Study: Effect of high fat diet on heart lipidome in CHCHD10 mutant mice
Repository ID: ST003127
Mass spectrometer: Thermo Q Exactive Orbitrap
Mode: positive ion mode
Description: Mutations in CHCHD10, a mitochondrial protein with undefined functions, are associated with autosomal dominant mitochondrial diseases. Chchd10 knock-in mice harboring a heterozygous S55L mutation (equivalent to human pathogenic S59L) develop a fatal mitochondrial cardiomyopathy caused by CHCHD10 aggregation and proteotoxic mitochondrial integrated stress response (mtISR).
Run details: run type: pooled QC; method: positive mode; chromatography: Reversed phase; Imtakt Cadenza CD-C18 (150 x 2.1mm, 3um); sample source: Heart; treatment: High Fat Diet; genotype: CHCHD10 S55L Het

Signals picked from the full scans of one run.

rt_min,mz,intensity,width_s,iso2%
8.74,490.327,4.2e5,9,-
8.75,546.353,1.6e6,10,5
8.75,408.308,1.2e6,8,-
8.75,812.541,7.0e5,11,-
8.75,822.563,6.2e5,11,16
8.78,424.282,5.7e5,8,-
8.78,539.334,4.8e5,5,-
8.78,818.589,4.6e5,13,16
8.78,312.362,1.3e6,11,-
8.78,337.167,5.9e5,11,37
8.78,394.216,5.6e5,12,-
8.78,574.384,3.9e5,8,-
8.81,523.360,4.3e6,7,-
8.81,518.405,1.6e6,8,-
8.81,508.436,1.5e6,9,-
8.81,549.376,1.2e6,15,-
8.81,495.365,9.8e5,7,-
8.81,552.402,9.3e5,13,7
8.81,552.446,5.5e5,8,-
8.81,483.368,4.1e5,8,-
8.83,539.349,2.6e6,7,3
8.83,387.303,1.3e6,8,-
8.83,968.227,7.3e5,7,16
8.83,459.367,7.1e5,9,-
8.83,814.558,5.4e5,12,-
8.83,816.573,5.2e5,16,-
8.83,481.350,5.1e5,8,-
8.83,555.322,4.5e5,7,-
8.83,313.273,4.2e5,12,-
8.83,309.278,4.1e5,10,-
8.83,499.356,3.9e5,8,-
8.83,838.558,3.8e5,16,-
8.85,517.367,1.9e6,8,4
8.85,476.394,1.9e6,9,4
8.88,788.543,1.4e6,12,-
8.88,830.553,4.1e5,15,-
8.90,550.379,3.7e5,15,-
8.92,544.420,9.7e5,13,7
8.92,500.430,5.7e5,9,6
8.94,718.501,4.3e5,10,-
8.96,543.382,3.2e6,9,5
8.96,413.319,1.8e6,9,-
8.97,565.365,3.7e6,9,5
8.97,581.338,8.4e5,9,11
8.98,414.323,4.5e5,9,-
9.03,786.594,6.0e5,9,-
9.10,309.279,6.1e5,9,-
9.11,432.368,7.1e5,8,-
9.17,574.384,1.2e6,9,-
9.17,788.543,8.2e5,10,-
9.17,578.418,7.3e5,9,8
9.19,969.483,6.8e5,9,-
9.19,925.519,3.0e6,9,-
9.19,948.504,9.2e5,10,-
9.19,927.526,5.0e5,9,-
9.20,942.546,6.8e5,9,15
9.20,947.501,1.8e6,9,-
9.20,337.273,8.2e5,9,-
9.21,926.523,1.6e6,9,-
9.23,742.567,1.0e6,8,11
9.28,511.283,5.8e5,9,-
9.29,569.398,9.4e5,8,6
9.29,439.335,4.4e5,8,-
9.30,591.380,8.3e5,9,-
9.31,552.309,5.6e5,9,-
9.37,470.420,5.1e5,10,-
9.39,393.297,5.5e5,13,-
9.41,698.541,1.2e6,9,12
9.48,490.425,4.0e5,13,-
9.49,982.241,3.7e5,7,-
9.50,925.519,3.2e6,9,16
9.50,947.501,1.9e6,9,16
9.50,942.546,6.7e5,9,17
9.50,969.483,7.7e5,9,16
9.50,907.509,6.1e5,9,16
9.50,337.273,5.5e5,10,-
9.54,328.320,5.5e6,8,3
9.55,350.302,5.4e5,8,-
9.59,368.425,1.1e6,14,-
9.59,510.355,5.9e5,9,6
9.59,342.373,3.5e5,13,-
9.62,654.515,1.5e6,9,9
9.74,507.365,5.7e5,14,-
9.76,679.411,6.5e5,12,9
9.76,502.410,5.4e5,15,-
9.80,969.483,1.0e6,11,17
9.80,942.545,7.9e5,9,-
9.80,653.395,6.8e5,12,8
9.81,925.519,4.2e6,9,17
9.81,947.501,2.7e6,9,16
9.81,991.465,3.8e5,10,18
9.82,907.509,1.2e6,9,14
9.83,691.511,5.1e5,10,-
9.83,963.470,4.5e5,9,-
9.83,943.549,4.0e5,10,-
9.85,528.425,6.7e5,13,-
9.86,610.488,1.3e6,9,8
9.88,533.381,4.9e5,16,-
10.07,284.294,3.7e5,10,-
10.11,565.364,5.8e5,10,7
10.12,566.462,1.0e6,9,7
10.12,543.382,6.0e5,8,4
10.13,818.589,1.5e6,10,17
10.14,685.328,4.0e5,11,8
10.15,569.398,1.3e6,8,7
10.15,566.418,3.6e5,8,-
10.17,591.380,1.2e6,10,-
10.17,439.334,6.6e5,8,-
10.17,674.475,3.9e5,9,10
10.19,310.310,1.7e6,8,3
10.20,564.438,3.5e5,9,-
10.22,538.423,1.2e6,9,6
10.22,996.258,6.6e5,8,16
10.22,820.547,5.5e5,15,-
10.29,510.451,2.3e6,11,7
10.32,702.213,4.8e5,26,47
10.33,801.582,6.4e5,18,-
10.33,756.552,3.5e5,11,-
10.36,774.563,2.5e6,11,14
10.36,800.578,1.3e6,18,-
10.37,484.435,3.8e6,10,6
10.37,822.562,1.1e6,25,-
10.37,796.545,9.0e5,10,-
10.37,522.436,6.5e5,9,-
10.38,876.799,4.8e5,7,-
10.38,806.568,3.6e5,10,-
10.42,840.571,5.6e5,13,-
10.45,372.293,4.5e5,10,-
10.45,818.589,1.9e6,13,15
10.45,949.516,5.9e5,14,-
10.49,494.360,1.7e6,10,-
10.49,672.504,1.1e6,11,12
10.49,927.534,9.6e5,13,-
10.49,644.509,5.0e5,13,11
10.50,516.342,5.2e5,9,-
10.50,677.459,3.8e5,15,10
10.53,336.325,1.2e6,9,3
10.57,798.563,1.1e6,13,-
10.57,772.547,9.7e5,14,-
10.66,816.573,7.1e5,13,-
10.66,884.542,4.2e5,9,-
10.69,391.283,1.6e6,58,-
10.69,354.409,6.7e6,15,-
10.69,413.265,5.2e5,16,-
10.70,551.391,5.2e5,9,-
10.70,392.287,4.4e5,56,-
10.71,546.436,4.0e5,9,7
10.73,340.393,3.9e6,12,3
10.74,774.563,1.0e6,10,-
10.77,401.341,4.8e5,9,-
10.86,415.334,8.4e5,9,4
10.87,545.398,1.4e6,9,6
10.88,567.379,2.0e6,9,-
10.89,571.413,2.5e6,9,-
10.89,441.350,1.2e6,9,-
10.89,609.369,7.0e5,9,-
10.89,583.353,4.6e5,8,-
10.89,553.403,3.5e5,8,-
10.89,326.378,5.7e5,11,-
10.91,593.395,3.4e6,9,7
10.91,572.416,8.8e5,9,-
10.99,816.574,5.5e5,10,-
10.99,393.297,4.8e5,88,-
11.07,860.543,4.0e5,9,18
11.14,772.548,5.4e5,21,-
11.16,606.449,3.9e5,10,-
11.24,580.433,1.5e6,10,-
11.26,619.411,5.5e5,10,-
11.26,798.563,4.2e5,23,-
11.27,597.429,3.6e5,11,-
11.28,473.317,1.1e6,9,-
11.40,411.344,5.5e5,9,3
11.44,836.542,1.0e6,12,16
11.44,498.451,3.5e5,10,6
11.44,948.503,8.7e5,11,-
11.44,841.497,6.7e5,10,14
11.44,599.502,5.4e5,11,-
11.44,970.486,3.5e5,11,-
11.47,969.482,6.5e5,11,-
11.48,925.518,3.7e6,10,15
11.49,947.500,1.7e6,11,-
11.49,942.545,8.8e5,11,17
11.49,726.505,4.5e5,10,-
11.53,656.509,3.5e5,17,-
11.85,660.511,3.5e5,12,-
11.90,812.542,6.7e5,9,-
11.91,370.404,8.0e5,16,-
11.91,886.558,3.5e5,9,-
11.93,817.497,4.7e5,9,15
11.94,802.594,4.7e5,14,-
11.96,776.578,4.0e5,18,15
11.96,856.511,2.9e6,11,16
11.97,878.492,8.4e5,11,-
12.12,850.594,4.3e5,18,-
12.14,776.231,4.2e5,18,56
12.14,882.526,3.8e5,11,-
12.15,852.552,4.6e5,14,-
12.16,774.563,4.5e5,23,-
12.19,802.536,5.3e5,11,-
12.22,702.506,6.7e5,11,-
12.22,300.271,8.5e5,10,6
12.27,816.482,5.0e5,11,-
12.27,788.542,3.5e6,10,14
12.27,337.273,2.9e6,10,3
12.27,793.497,2.8e6,10,12
12.29,771.515,1.6e6,10,12
12.29,815.479,1.0e6,11,-
12.29,809.467,4.3e5,10,-
12.29,753.503,3.8e5,8,15
12.30,711.343,3.8e5,10,-
12.42,802.593,1.9e6,11,16
12.42,326.287,5.1e5,11,-
12.42,784.582,3.5e5,12,-
12.47,360.322,4.7e5,8,-
12.47,321.314,2.7e6,8,3
12.49,303.304,5.2e5,7,-
12.54,832.510,5.2e6,12,15
12.54,854.492,1.6e6,12,-
12.54,876.474,5.9e5,12,-
12.55,312.325,3.6e5,12,-
12.57,512.466,1.3e6,12,-
12.59,513.470,5.3e5,11,-
12.64,752.520,4.7e5,17,-
12.64,850.534,8.5e5,17,17
12.66,828.552,7.7e6,17,16
12.67,774.563,7.6e5,11,19
12.67,612.162,5.1e5,15,42
12.67,642.529,4.7e5,14,10
12.69,827.597,1.5e6,9,5
12.69,668.545,7.5e5,15,-
12.69,623.503,6.6e5,10,-
12.69,858.526,5.6e5,12,-
12.69,808.583,4.2e5,10,-
12.69,666.529,3.8e5,19,-
12.71,905.513,8.4e5,10,17
12.72,419.314,8.0e5,35,-
12.72,826.593,3.1e6,9,-
12.72,800.578,2.1e6,10,-
12.73,900.557,1.3e6,10,-
12.73,822.563,7.7e5,14,-
12.73,848.576,7.6e5,11,-
12.73,883.531,5.1e5,10,-
12.73,640.513,4.1e5,10,-
12.73,645.469,3.6e5,11,-
12.73,859.529,3.5e5,11,-
12.75,798.563,1.1e6,10,-
12.75,850.592,5.0e5,14,-
12.75,806.567,3.5e5,13,-
12.77,778.536,9.6e5,11,-
12.78,824.577,1.2e6,10,-
12.79,796.547,4.7e5,11,-
12.81,825.581,6.0e5,11,-
12.81,552.196,4.0e5,12,-
12.83,802.594,2.0e6,11,14
12.86,673.500,3.6e5,76,-
12.95,612.162,6.9e5,10,-
12.96,728.521,1.4e6,13,-
12.97,613.163,3.7e5,10,-
12.98,808.511,1.1e6,15,-
12.98,830.494,3.6e5,14,-
12.98,729.524,6.2e5,12,-
13.03,900.549,1.3e6,11,-
13.03,839.561,5.2e5,11,-
13.05,645.469,3.6e5,10,-
13.06,838.557,1.0e6,11,-
13.06,901.553,7.2e5,11,-
13.06,339.288,3.6e5,13,-
13.07,886.397,9.5e5,10,18
13.07,907.326,8.5e5,10,-
13.07,843.512,7.3e5,12,16
13.08,869.371,2.2e6,10,-
13.08,956.475,5.2e5,10,-
13.09,970.491,1.0e6,10,31
13.09,881.512,4.3e5,11,-
13.09,599.502,4.1e5,11,-
13.11,891.352,1.3e6,11,-
13.11,876.557,5.9e5,11,-
13.11,871.377,4.2e5,10,-
13.11,702.505,9.7e5,12,-
13.11,927.533,7.1e5,14,19
13.11,908.329,4.6e5,11,-
13.11,914.429,3.7e5,10,-
13.13,949.515,3.9e5,16,19
13.17,1170.716,4.7e5,10,-
13.17,1191.696,4.2e5,11,25
13.20,1169.713,7.9e5,11,-
13.20,599.444,6.8e5,10,8
13.21,754.536,2.5e6,13,-
13.21,312.325,1.8e6,11,3
13.21,621.426,9.7e5,10,8
13.21,671.485,3.8e5,13,-
13.28,826.533,1.0e6,12,-
13.28,595.410,8.7e5,10,7
13.29,1153.718,1.7e6,11,28
13.29,1175.700,1.0e6,11,24
13.29,573.428,6.2e5,10,-
13.32,800.577,7.5e5,22,-
13.32,717.552,7.4e5,10,-
13.34,801.581,3.7e5,23,-
13.37,787.508,7.9e5,11,6
13.38,831.570,3.7e5,14,13
13.39,786.505,1.6e6,11,-
13.40,808.483,3.7e5,11,-
13.42,858.525,6.0e5,13,-
13.45,827.596,3.6e5,23,-
13.49,826.593,6.4e5,25,-
13.51,840.573,3.7e5,12,-
13.55,800.517,1.3e6,12,-
13.58,1179.733,7.3e5,12,-
13.58,814.557,7.5e5,10,-
13.60,819.511,7.9e5,12,16
13.60,1180.736,5.5e5,12,-
13.60,834.525,3.5e5,16,-
13.61,797.529,3.9e5,8,-
13.63,802.533,2.8e6,11,-
13.63,884.540,2.4e6,13,21
13.63,452.517,8.8e5,10,4
13.64,608.463,2.8e6,11,14
13.64,818.507,6.6e5,10,-
13.64,961.526,6.6e5,11,-
13.67,876.548,6.1e6,10,-
13.67,892.522,1.6e6,10,27
13.67,803.536,1.3e6,11,-
13.67,389.344,3.5e5,123,-
13.68,857.576,2.2e6,11,-
13.68,907.524,5.3e5,16,-
13.68,628.612,4.1e5,10,-
13.70,774.563,5.7e5,13,-
13.71,920.583,4.7e5,12,-
13.73,925.539,4.3e5,13,24
13.73,769.497,4.2e5,12,-
13.75,793.496,1.3e6,10,-
13.75,883.530,8.0e5,12,-
13.75,771.514,6.0e5,10,-
13.75,927.494,5.3e5,10,-
13.76,788.541,2.1e6,10,-
13.76,905.512,1.5e6,11,-
13.76,623.502,1.4e6,12,15
13.76,326.341,3.6e5,10,-
13.76,599.502,1.6e6,10,10
13.76,314.287,3.6e5,9,-
13.77,900.557,2.3e6,11,35
13.77,815.478,4.1e5,12,-
13.80,881.585,2.5e6,13,-
13.82,880.582,4.2e6,13,-
13.82,836.519,9.8e5,11,18
13.82,546.487,5.8e5,42,-
13.87,678.505,2.3e6,14,9
13.87,697.523,1.3e6,12,-
13.90,1179.733,3.9e5,14,-
13.90,931.528,3.7e5,13,21
13.92,649.518,4.1e5,11,-
13.93,842.506,6.5e5,12,25
13.93,926.574,6.4e5,12,-
13.95,826.533,2.2e6,21,-
13.96,755.517,7.5e5,8,-
13.97,798.562,3.6e5,25,-
13.98,790.557,7.5e6,12,13
13.98,337.272,3.7e6,12,2
13.98,817.494,1.8e6,11,-
13.99,795.512,6.5e6,12,13
13.99,773.530,4.1e6,12,13
13.99,339.288,3.9e6,12,3
13.99,811.483,1.1e6,11,21
14.02,818.498,9.7e5,13,-
14.02,763.508,7.7e5,14,-
14.05,762.505,1.3e6,14,-
14.08,850.592,5.0e5,14,-
14.08,827.597,3.6e5,9,-
14.10,804.610,6.3e5,12,-
14.10,1105.691,4.7e5,9,-
14.10,824.579,3.6e5,13,-
14.13,808.510,3.8e6,14,15
14.13,729.523,5.6e5,8,-
14.15,776.516,1.4e6,6,-
14.15,739.514,1.1e6,8,-
14.15,800.578,1.1e6,13,-
14.15,851.243,6.8e5,9,-
14.15,434.760,5.3e5,6,-
14.15,875.608,4.1e5,7,-
14.15,494.564,3.7e5,10,-
14.15,766.536,3.5e5,6,-
14.17,723.537,5.6e6,10,10
14.17,937.526,3.7e6,16,26
14.17,888.621,1.0e6,23,-
14.17,854.050,8.4e5,7,-
14.17,950.522,6.2e5,16,-
14.19,920.537,2.5e6,12,-
14.19,850.041,1.3e6,11,-
14.20,910.506,1.1e6,12,-
14.20,953.500,9.9e5,13,-
14.21,728.521,1.2e6,11,-
14.23,849.541,1.1e6,5,-
14.23,874.603,9.4e5,19,-
14.23,883.528,8.3e5,4,-
14.24,835.529,2.8e6,12,-
14.24,921.542,1.3e6,11,-
14.24,914.519,9.7e5,15,-
14.24,856.507,9.6e5,8,-
14.24,769.552,8.4e5,4,-
